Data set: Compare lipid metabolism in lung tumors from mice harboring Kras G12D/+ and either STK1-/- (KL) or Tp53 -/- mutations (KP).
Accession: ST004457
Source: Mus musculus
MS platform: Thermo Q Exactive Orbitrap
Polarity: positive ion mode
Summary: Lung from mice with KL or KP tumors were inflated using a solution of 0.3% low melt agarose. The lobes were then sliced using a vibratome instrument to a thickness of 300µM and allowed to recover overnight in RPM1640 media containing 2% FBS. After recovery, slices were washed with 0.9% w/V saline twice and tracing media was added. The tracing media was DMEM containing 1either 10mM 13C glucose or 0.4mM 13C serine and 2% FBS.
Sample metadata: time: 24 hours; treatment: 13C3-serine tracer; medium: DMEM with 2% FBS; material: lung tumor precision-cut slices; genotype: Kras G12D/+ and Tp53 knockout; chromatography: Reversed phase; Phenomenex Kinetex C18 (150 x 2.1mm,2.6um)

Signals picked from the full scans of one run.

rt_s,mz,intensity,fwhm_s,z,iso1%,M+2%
686,1534.085,8.9e5,7,1,102,-
686,686.556,7.4e5,9,1,51,-
686,943.826,7.1e5,5,-,-,-
686,741.542,6.1e5,5,-,-,-
686,517.446,6.1e5,13,-,-,-
686,850.559,5.4e5,12,-,-,-
686,746.533,4.2e6,7,1,41,-
686,768.580,3.6e6,5,1,57,12
686,784.585,2.2e6,5,1,53,-
686,827.762,1.8e6,17,-,-,-
686,886.787,1.6e6,18,1,58,29
686,738.542,1.2e6,6,1,44,-
686,745.585,1.1e6,3,1,30,-
686,819.595,8.6e5,7,-,-,-
686,595.559,7.5e5,6,-,-,-
686,860.806,6.2e5,7,-,-,-
686,876.793,5.5e5,7,-,-,-
687,516.426,5.8e6,4,1,26,-
687,781.574,4.2e6,7,1,46,14
687,856.774,1.3e6,18,1,59,-
687,975.821,9.8e5,18,1,43,91
687,1255.789,9.2e5,5,1,58,-
687,944.770,7.6e5,9,1,62,-
687,843.594,7.5e5,6,-,-,-
687,741.524,7.2e5,5,-,-,-
687,825.564,5.8e5,3,-,-,-
687,939.811,5.8e5,7,-,-,-
687,564.429,2.2e6,5,1,42,-
687,928.833,1.8e6,18,-,-,-
687,906.820,1.6e6,17,1,27,-
687,1702.118,1.4e6,6,-,-,-
687,826.536,9.6e5,5,1,72,-
687,1778.150,6.6e5,4,1,72,-
687,761.587,6.2e5,3,-,-,-
688,835.622,3.2e6,4,1,48,-
688,906.791,2.4e6,16,1,76,28
688,946.785,1.7e6,6,1,82,38
688,1453.101,9.7e5,5,1,90,-
688,721.585,4.6e6,4,1,41,-
688,646.581,3.6e6,8,1,49,10
688,777.547,1.7e6,8,-,-,-
688,743.541,1.1e6,16,-,-,-
688,617.550,9.2e5,6,-,-,-
688,1619.108,5.9e5,9,1,120,-
689,722.562,2.4e6,4,-,-,-
689,802.534,1.6e6,6,1,60,-
689,641.550,1.4e6,6,1,58,-
689,637.555,1.4e6,4,1,65,-
689,691.574,9.1e5,3,-,-,-
689,561.523,6.1e5,4,-,-,-
689,841.568,3.1e6,7,1,56,21
689,666.507,2.4e6,9,1,46,-
689,897.585,2.0e6,5,1,60,-
689,1510.084,1.9e6,9,1,119,-
689,818.593,1.8e6,7,-,-,-
689,894.601,1.6e6,4,1,62,-
689,918.605,1.2e6,6,-,-,-
689,1500.094,7.7e5,2,-,-,-
689,540.499,7.0e5,6,-,-,-
689,901.580,6.7e5,3,-,-,-
690,688.528,2.9e6,12,1,49,-
690,1474.084,2.4e6,3,1,81,51
690,1448.069,1.1e6,6,1,120,-
690,831.590,8.5e5,8,1,75,-
690,1433.106,5.8e6,4,1,74,42
690,1512.098,5.4e6,4,1,94,-
690,1421.105,3.9e6,4,1,86,45
690,1426.137,2.0e6,4,1,93,38
690,873.584,1.7e6,6,-,-,-
690,1479.114,1.6e6,4,1,93,35
690,708.588,1.5e6,4,-,-,-
690,1540.111,7.4e5,5,-,-,-
690,962.542,7.3e5,5,-,-,-
690,1504.120,6.3e5,3,-,-,-
691,1507.121,1.5e6,3,1,74,43
691,741.530,9.3e5,4,-,-,-
691,864.640,9.0e5,5,-,-,-
691,1265.845,8.4e5,3,-,-,-
691,676.491,6.9e5,7,-,-,-
691,1590.131,6.4e5,3,1,71,91
691,636.496,4.6e6,6,1,40,-
691,613.555,1.9e6,5,1,47,-
691,1511.137,1.2e6,3,-,-,-
691,748.549,1.2e6,10,1,62,-
691,694.603,9.0e5,4,-,-,-
691,1418.083,8.7e5,8,-,-,-
691,712.722,8.4e5,4,-,-,-
691,1339.063,6.4e5,3,-,-,-
692,1557.137,1.8e6,3,1,89,-
692,1441.073,1.5e6,4,1,91,-
692,751.549,1.3e6,7,1,53,-
692,874.587,9.7e5,6,-,-,-
692,1611.119,8.2e5,4,-,-,-
692,690.544,4.6e6,13,1,41,-
692,768.575,2.9e6,3,-,-,-
692,776.580,2.3e6,4,1,33,-
692,962.041,1.1e6,5,-,-,-
692,870.600,1.1e6,5,-,-,-
693,661.527,5.8e6,5,1,45,-
693,712.526,1.9e6,4,1,64,-
693,1533.137,1.2e6,3,1,105,-
693,836.521,1.1e6,3,-,-,-
693,810.600,9.8e5,5,-,-,-
693,762.542,9.8e5,4,-,-,-
693,1430.102,8.5e5,5,-,-,-
693,682.561,5.5e6,5,1,54,29
693,1560.100,3.0e6,5,1,107,41
693,520.508,1.6e6,6,-,-,-
694,865.579,5.6e6,5,1,50,-
694,1424.068,2.8e6,6,1,86,53
694,793.557,1.7e6,5,-,-,-
694,1436.068,5.5e6,5,1,84,-
694,765.585,7.6e5,6,-,-,-
694,811.604,7.1e5,6,-,-,-
695,813.525,2.3e6,5,-,-,-
695,744.494,2.0e6,6,-,-,-
695,1571.110,1.4e6,6,1,110,-
695,1595.107,9.4e5,5,-,-,-
695,1421.040,8.4e5,6,-,-,-
695,663.534,8.0e5,4,-,-,-
695,715.566,8.0e5,5,-,-,-
695,521.512,6.1e5,7,-,-,-
695,1544.088,5.5e5,4,-,-,-
695,1536.100,5.9e6,6,1,111,-
695,839.560,2.1e6,4,-,-,-
695,1434.051,1.8e6,5,1,94,-
695,697.507,1.3e6,4,-,-,-
695,714.563,8.8e5,7,-,-,-
695,1396.074,6.5e5,7,1,109,-
696,1518.073,1.6e6,5,1,72,84
696,670.480,1.5e6,6,-,-,-
696,715.743,1.3e6,6,-,-,-
696,719.580,1.0e6,3,-,-,-
696,718.578,9.4e5,3,-,-,-
696,867.586,8.6e5,10,-,-,-
696,716.766,6.5e5,5,-,-,-
696,724.527,5.9e5,9,-,-,-
696,1444.037,4.0e6,5,1,84,50
696,812.522,3.7e6,5,-,-,-
697,815.562,5.2e6,8,-,-,-
697,915.596,4.6e6,6,1,64,21
697,1499.098,2.1e6,6,-,-,-
697,686.556,1.4e6,5,-,-,-
697,1495.057,1.4e6,3,-,-,-
697,1622.129,1.2e6,4,-,-,-
697,725.511,1.2e6,3,-,-,-
697,717.574,1.1e6,7,-,-,-
697,1070.794,9.2e5,3,-,-,-
697,1370.023,8.0e5,2,1,111,-
697,1594.097,7.8e5,5,-,-,-
697,889.016,5.9e5,4,-,-,-
698,720.495,5.5e6,6,1,49,-
698,1474.086,2.0e6,4,-,-,-
698,1483.095,1.6e6,5,1,97,59
698,814.984,1.3e6,5,-,-,-
698,1496.092,5.1e6,5,1,107,58
698,1450.085,4.4e6,5,1,97,53
698,817.569,3.2e6,9,-,-,-
698,826.558,1.4e6,4,-,-,-
698,671.484,7.9e5,4,-,-,-
698,1629.965,7.6e5,5,-,-,-
698,552.507,7.2e5,5,-,-,-
699,777.564,4.5e6,5,1,56,-
699,839.557,1.9e6,6,-,-,-
699,1494.055,1.1e6,5,-,-,-
699,1444.178,9.3e5,3,-,-,-
699,1605.112,5.8e5,3,-,-,-
699,641.303,3.6e6,4,1,29,-
699,657.235,3.1e6,6,-,-,-
699,1588.129,1.7e6,4,1,67,-
699,512.197,1.4e6,7,-,-,-
699,1402.027,1.2e6,3,1,97,46
699,1583.121,1.0e6,4,-,-,-
699,815.987,9.7e5,4,-,-,-
699,781.574,9.4e5,6,-,-,-
699,888.014,9.4e5,7,-,-,-
699,1586.116,8.0e5,4,-,-,-
699,828.552,7.8e5,5,-,-,-
699,1263.832,7.7e5,4,-,-,-
700,736.584,5.0e6,6,1,50,17
700,726.507,2.0e6,5,-,-,-
700,880.586,1.8e6,4,1,52,-
700,678.544,1.6e6,4,1,70,-
700,972.734,1.4e6,4,1,82,-
700,1628.962,1.1e6,4,-,-,-
700,1563.116,1.0e6,13,-,-,-
700,531.462,9.7e5,5,-,-,-
700,977.827,9.0e5,4,-,-,-
700,970.785,8.7e5,7,-,-,-
700,929.817,8.6e5,6,-,-,-
700,930.847,7.3e5,6,-,-,-
700,833.779,5.6e5,3,-,-,-
700,1580.111,2.2e6,6,1,112,73
700,868.821,1.3e6,6,-,-,-
700,702.507,1.3e6,4,-,-,-
700,700.529,1.2e6,3,-,-,-
700,1500.100,1.1e6,6,-,-,-
700,775.716,9.9e5,4,-,-,-
700,737.639,8.9e5,5,-,-,-
700,921.773,8.7e5,7,-,-,-
